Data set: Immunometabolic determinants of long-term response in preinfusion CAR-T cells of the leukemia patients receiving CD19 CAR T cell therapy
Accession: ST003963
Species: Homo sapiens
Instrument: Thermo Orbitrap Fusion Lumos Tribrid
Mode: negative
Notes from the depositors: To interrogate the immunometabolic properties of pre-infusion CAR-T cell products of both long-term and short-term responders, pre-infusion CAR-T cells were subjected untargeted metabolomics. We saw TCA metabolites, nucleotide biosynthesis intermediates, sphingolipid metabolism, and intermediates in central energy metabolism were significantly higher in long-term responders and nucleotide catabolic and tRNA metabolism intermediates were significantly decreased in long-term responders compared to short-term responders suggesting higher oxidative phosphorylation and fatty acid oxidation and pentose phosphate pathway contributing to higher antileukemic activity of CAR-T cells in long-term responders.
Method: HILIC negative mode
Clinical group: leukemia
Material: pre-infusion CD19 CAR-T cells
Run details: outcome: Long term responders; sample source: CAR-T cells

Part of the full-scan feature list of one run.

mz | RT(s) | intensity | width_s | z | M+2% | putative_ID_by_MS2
96.9697 | 578 | 3.7e6 | 3 | - | - |
78.9591 | 579 | 2.0e6 | 4 | - | - |
117.0194 | 581 | 1.2e6 | 24 | - | - |
172.9579 | 584 | 4.5e5 | 64 | - | - |
201.0261 | 587 | 3.7e6 | 17 | - | - |
96.9696 | 587 | 2.3e6 | 7 | - | - |
203.0225 | 587 | 4.4e5 | 18 | 1 | - |
202.0280 | 590 | 5.5e5 | 18 | - | - |
96.9696 | 591 | 2.1e6 | 7 | - | - |
238.9812 | 591 | 3.2e5 | 20 | - | - |
73.0295 | 594 | 3.6e5 | 74 | - | - |
96.9696 | 601 | 1.9e6 | 9 | - | - |
96.9696 | 609 | 1.9e6 | 5 | - | - |
111.0201 | 612 | 3.2e5 | 2 | - | - |
96.9696 | 614 | 1.7e6 | 4 | - | - |
111.0200 | 614 | 3.3e5 | 8 | - | - |
96.9696 | 622 | 1.6e6 | 3 | - | - |
96.9696 | 630 | 1.4e6 | 4 | - | - |
117.0194 | 634 | 2.0e6 | 3 | 1 | - |
106.0411 | 641 | 3.6e5 | 42 | 1 | - | C5H4N3-
111.0201 | 642 | 3.6e5 | 24 | - | - |
83.0251 | 646 | 3.4e5 | 34 | 1 | - | C3H3N2O-
98.0248 | 651 | 5.1e5 | 37 | 1 | - |
85.0044 | 653 | 4.6e5 | 41 | - | - |
117.0194 | 656 | 1.7e6 | 11 | 1 | - |
75.0088 | 656 | 1.2e6 | 63 | 1 | - |
89.0245 | 663 | 5.5e5 | 3 | - | - | C3H5O3-
195.0450 | 664 | 1.1e6 | 15 | 1 | 2 |
191.0198 | 664 | 7.6e5 | 15 | 1 | 1 | Citric acid, C6H8O7 [M-H]-
111.0201 | 665 | 4.2e5 | 38 | - | - |
134.0473 | 666 | 1.9e6 | 176 | - | - | Adenine, C5H5N5 [M-H]-
112.9993 | 668 | 3.4e5 | 4 | - | - |
112.9993 | 676 | 3.2e5 | 9 | - | - |
217.0028 | 685 | 1.4e6 | 36 | 1 | - |
111.0201 | 691 | 4.2e5 | 10 | - | - |
112.9993 | 692 | 3.5e5 | 12 | - | - |
89.0244 | 693 | 9.7e5 | 36 | - | - | C3H5O3-
232.9753 | 698 | 2.6e6 | 36 | 1 | - |
117.0194 | 698 | 6.3e5 | 15 | 1 | - |
111.0201 | 698 | 4.1e5 | 5 | - | - |
268.9421 | 698 | 3.8e5 | 31 | 1 | 3 |
89.0246 | 699 | 9.0e5 | 4 | - | - | C3H5O3-
111.0201 | 700 | 3.9e5 | 4 | - | - |
112.9993 | 700 | 3.3e5 | 7 | - | - |
111.0201 | 706 | 3.5e5 | 16 | - | - |
155.0018 | 730 | 5.6e5 | 28 | - | - |
119.0170 | 741 | 3.3e5 | 17 | - | - |
155.0018 | 746 | 6.8e5 | 17 | - | - |
112.9857 | 752 | 2.3e6 | 3 | - | - |
112.9858 | 770 | 2.9e6 | 3 | - | - |
112.9857 | 789 | 3.9e6 | 3 | - | - |
75.0087 | 843 | 3.2e5 | 19 | - | - |
112.9856 | 857 | 5.8e6 | 71 | - | - |
202.0900 | 869 | 3.5e5 | 6 | - | - |
135.9451 | 878 | 4.4e5 | 49 | - | - |
85.0043 | 891 | 1.2e6 | 141 | - | - | C2HN2O2-
112.9857 | 896 | 6.8e6 | 40 | - | - |
